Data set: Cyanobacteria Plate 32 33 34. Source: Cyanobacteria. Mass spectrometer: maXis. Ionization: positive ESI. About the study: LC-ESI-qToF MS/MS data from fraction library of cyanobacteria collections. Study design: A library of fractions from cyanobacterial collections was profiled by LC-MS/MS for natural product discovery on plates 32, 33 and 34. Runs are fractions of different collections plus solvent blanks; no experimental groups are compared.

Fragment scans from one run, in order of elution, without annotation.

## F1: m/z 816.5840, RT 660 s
mz = [816.5778, 814.5403, 814.4852, 813.6265, 813.5624, 813.4640, 812.5723, 799.5473, 748.5016, 747.5033, 673.4117, 655.4049, 652.5743, 640.4878, 639.4897, 473.3113, 337.2764, 335.2575, 327.2535, 256.2030, 255.1940, 243.0891, 230.9918, 201.1147, 183.1057, 129.0541, 101.0636];
rel_int = [1000, 246, 196, 212, 253, 260, 231, 184, 265, 513, 196, 172, 167, 172, 196, 267, 222, 336, 453, 150, 289, 274, 157, 477, 336, 747, 153];

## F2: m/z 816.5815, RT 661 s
mz = [816.5807, 813.5665, 813.4700, 812.4662, 799.5472, 749.5102, 748.5007, 747.4972, 695.3927, 673.4103, 529.2628, 519.2995, 492.2796, 362.2755, 361.2763, 353.2670, 341.2656, 336.2663, 335.2584, 327.2517, 273.2058, 269.2310, 255.1950, 227.1984, 201.1717, 201.1105, 183.1009, 157.0944, 147.0643, 135.1182, 131.0853, 129.0537];
rel_int = [1000, 194, 211, 280, 434, 442, 399, 535, 266, 182, 205, 249, 315, 254, 442, 182, 188, 205, 503, 656, 223, 182, 468, 280, 182, 622, 688, 324, 182, 199, 214, 448];

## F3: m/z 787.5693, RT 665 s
mz = [787.5692, 785.5903, 785.5225, 784.5367, 783.6205, 604.4979, 536.3270, 535.3217, 314.2693, 313.2760, 312.2567, 296.2720, 279.2208, 215.1773, 177.1639];
rel_int = [1000, 31, 72, 43, 63, 33, 105, 235, 33, 44, 32, 57, 59, 54, 62];

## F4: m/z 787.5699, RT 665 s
mz = [787.5705, 785.6143, 785.5132, 784.6266, 784.5629, 783.6224, 591.4990, 572.4785, 538.3277, 536.3304, 535.3241, 483.3021, 313.2737, 296.2575, 295.2628, 149.1327];
rel_int = [1000, 39, 80, 67, 30, 47, 48, 34, 53, 120, 336, 28, 49, 56, 29, 29];

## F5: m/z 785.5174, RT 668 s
mz = [785.5178, 783.6098, 783.4702, 782.6176, 782.4762, 782.1959, 781.4766, 536.3333, 535.3242, 518.2747, 517.2742, 510.3112, 509.3076, 335.2466, 334.2461, 333.2396, 325.2697, 313.2754, 299.1969, 295.2642, 291.2390, 251.2376, 233.2229, 185.0453, 172.1020, 161.1316, 135.1154, 133.0999, 123.1208, 121.1020];
rel_int = [1000, 85, 28, 86, 31, 41, 72, 77, 128, 54, 98, 54, 325, 74, 41, 92, 55, 65, 45, 57, 45, 25, 25, 41, 45, 50, 29, 44, 50, 26];

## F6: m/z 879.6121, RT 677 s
mz = [879.6132, 877.6063, 876.6529, 875.6754, 678.5383, 256.2339, 255.2290, 233.1897, 121.0673];
rel_int = [1000, 52, 100, 94, 77, 160, 93, 55, 51];

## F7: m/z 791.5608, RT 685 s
mz = [791.5614, 789.5607, 789.4905, 788.5850, 787.6017, 724.5092, 723.4908, 313.2688, 312.2611, 311.2575, 256.2348, 255.2332, 124.0881];
rel_int = [1000, 76, 78, 119, 88, 63, 64, 50, 56, 95, 169, 181, 50];

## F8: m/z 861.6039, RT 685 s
mz = [861.6014, 858.6611, 857.6510, 283.2547, 282.2472, 281.2468, 233.1886];
rel_int = [1000, 76, 142, 38, 112, 180, 88];

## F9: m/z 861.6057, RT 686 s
mz = [861.6047, 859.6463, 858.6271, 857.6511, 283.2559, 282.2502, 281.2487];
rel_int = [1000, 33, 41, 131, 29, 92, 94];

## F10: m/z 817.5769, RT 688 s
mz = [817.5793, 815.5638, 815.4831, 814.6287, 813.6241, 750.5182, 749.5145, 531.2314, 495.2862, 473.3173, 283.2508, 282.2521, 281.2505, 159.1207, 111.0469];
rel_int = [1000, 53, 57, 76, 69, 69, 154, 34, 36, 33, 33, 88, 122, 37, 46];

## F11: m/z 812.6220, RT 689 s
mz = [812.6251, 810.4897, 749.5102, 589.4705, 341.2607, 313.2765, 283.2494, 282.2490, 281.2467, 277.2190, 233.1865];
rel_int = [388, 51, 53, 59, 58, 88, 60, 198, 1000, 60, 57];

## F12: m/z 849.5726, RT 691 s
mz = [849.5746, 847.5833, 847.5163, 724.4349, 723.4420, 577.3771, 556.3944, 509.3150, 342.2721, 124.0857];
rel_int = [1000, 30, 33, 31, 58, 29, 31, 37, 37, 47];

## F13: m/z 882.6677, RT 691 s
mz = [882.6703, 880.6282, 879.6180, 750.5120, 749.5331, 679.5355, 678.5389, 609.2841, 591.2622, 531.2385, 309.2658, 308.2663, 307.2637, 277.2122, 233.1907, 216.1238, 209.1145, 165.1628, 149.1326, 121.0668];
rel_int = [675, 78, 73, 58, 56, 95, 65, 73, 119, 61, 64, 233, 1000, 80, 162, 55, 53, 113, 98, 56];

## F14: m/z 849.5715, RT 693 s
mz = [849.5742, 847.5825, 846.5979, 724.4400, 723.4254, 509.3076, 342.2808, 341.2704, 129.0543, 124.0903, 123.0896];
rel_int = [1000, 14, 14, 16, 15, 27, 21, 31, 14, 24, 16];

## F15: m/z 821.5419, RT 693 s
mz = [821.5405, 819.5815, 818.5862, 817.5770, 751.5461, 750.5173, 749.5143, 523.3284, 495.2914, 339.2882];
rel_int = [1000, 131, 94, 87, 69, 118, 113, 57, 50, 47];

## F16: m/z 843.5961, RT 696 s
mz = [843.5981, 840.6442, 839.6452, 776.5573, 775.5274, 774.5202, 773.5181, 555.3852, 511.3223, 341.2696, 308.2660, 307.2647, 277.2157, 269.2485, 215.1273, 129.0519, 111.0418];
rel_int = [1000, 91, 55, 39, 104, 72, 70, 112, 47, 140, 154, 53, 44, 121, 53, 38, 78];

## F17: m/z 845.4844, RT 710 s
mz = [845.4838, 843.5945, 843.5010, 842.6695, 842.5879, 777.5369, 776.5283, 775.5285, 592.2497, 591.2582, 560.2398, 559.2343, 555.3851, 531.2453, 515.2424, 498.3016, 497.2990, 341.2709, 255.1952];
rel_int = [687, 750, 219, 232, 180, 245, 459, 1000, 201, 580, 308, 193, 266, 459, 165, 217, 287, 350, 172];

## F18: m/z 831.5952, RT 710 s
mz = [831.5897, 829.6525, 828.6513, 827.6481, 776.5311, 666.4344, 579.3632, 341.2645, 313.2712, 297.2753, 129.0553];
rel_int = [1000, 181, 214, 227, 320, 146, 214, 252, 302, 210, 139];

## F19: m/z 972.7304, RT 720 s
mz = [972.7255, 969.7275, 969.5525, 801.5386, 353.3058, 321.2412, 311.2830, 310.2827, 309.2784, 278.2224, 277.2137, 233.1892, 165.0881, 149.0930, 147.0862];
rel_int = [370, 43, 54, 51, 53, 36, 69, 276, 1000, 36, 112, 118, 47, 39, 49];

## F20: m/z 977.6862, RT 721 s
mz = [977.6859, 975.7280, 974.7368, 973.7366, 972.7202, 312.2881, 310.2802, 309.2776, 277.2153, 233.1882, 177.1122, 147.0785, 121.0641];
rel_int = [1000, 45, 55, 124, 38, 25, 198, 350, 42, 23, 23, 31, 40];

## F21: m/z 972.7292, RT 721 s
mz = [972.7339, 335.2932, 311.2834, 310.2816, 309.2775, 277.2152, 234.1903, 233.1899, 165.0909, 121.0658];
rel_int = [352, 32, 44, 192, 1000, 159, 57, 132, 105, 56];

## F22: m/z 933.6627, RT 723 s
mz = [933.6638, 930.7170, 929.7045, 311.2874, 309.2790, 277.2198, 121.0645];
rel_int = [1000, 78, 100, 79, 207, 117, 49];

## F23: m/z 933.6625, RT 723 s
mz = [933.6649, 930.7224, 929.7094, 337.2976, 311.2865, 310.2827, 309.2799, 277.2138, 233.1885, 133.0845];
rel_int = [1000, 69, 84, 34, 35, 108, 233, 33, 31, 21];

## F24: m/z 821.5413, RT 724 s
mz = [821.5401, 819.5970, 819.4833, 818.5874, 817.5851, 751.5258, 695.4003, 609.4424, 592.2616, 591.2619, 559.2471, 536.3305, 535.3254, 532.2545, 531.2314, 495.2902];
rel_int = [1000, 77, 112, 105, 78, 70, 59, 78, 53, 64, 72, 87, 201, 86, 58, 68];

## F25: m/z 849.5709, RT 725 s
mz = [849.5744, 847.5580, 847.4963, 845.6204, 845.4730, 778.5499];
rel_int = [1000, 57, 66, 77, 94, 58];

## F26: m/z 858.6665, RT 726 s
mz = [858.6660, 855.7642, 579.3505, 285.2693, 284.2644, 283.2635, 278.2242, 277.2171, 275.1940, 233.1900, 165.0929, 148.0829, 119.0857];
rel_int = [388, 62, 59, 50, 336, 1000, 31, 94, 43, 127, 69, 42, 39];

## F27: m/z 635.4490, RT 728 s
mz = [635.4463, 379.1940];
rel_int = [1000, 48];

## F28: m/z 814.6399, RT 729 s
mz = [814.6360, 811.5024, 810.4846, 751.5283, 535.3181, 497.3022, 285.2725, 284.2658, 283.2630, 277.2188, 233.1899, 211.1400, 147.0810, 133.0848];
rel_int = [524, 55, 47, 79, 55, 65, 44, 250, 1000, 52, 119, 39, 56, 62];

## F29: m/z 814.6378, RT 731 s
mz = [814.6339, 812.6045, 751.5299, 535.3175, 285.2827, 284.2627, 283.2627, 277.2106, 233.1861];
rel_int = [377, 43, 203, 80, 47, 195, 1000, 95, 85];

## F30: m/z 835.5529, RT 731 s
mz = [835.5501, 752.5328, 751.5355, 309.2742];
rel_int = [1000, 36, 53, 44];

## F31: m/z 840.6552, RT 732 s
mz = [840.6548, 838.6530, 838.5649, 838.4199, 837.5516, 837.4158, 836.5588, 311.2837, 310.2817, 309.2787, 308.7443, 278.2170, 277.2162, 233.1877, 149.0998, 121.0646];
rel_int = [583, 36, 33, 43, 130, 31, 106, 68, 354, 1000, 49, 44, 99, 172, 40, 100];

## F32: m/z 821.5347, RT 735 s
mz = [821.5344, 819.5935, 753.5378, 752.5386, 751.5297, 536.3235, 535.3187, 498.3142, 497.3019, 495.2887];
rel_int = [1000, 366, 93, 250, 887, 54, 144, 85, 126, 159];

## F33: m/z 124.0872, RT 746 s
mz = [124.0869, 123.0925];
rel_int = [1000, 264];
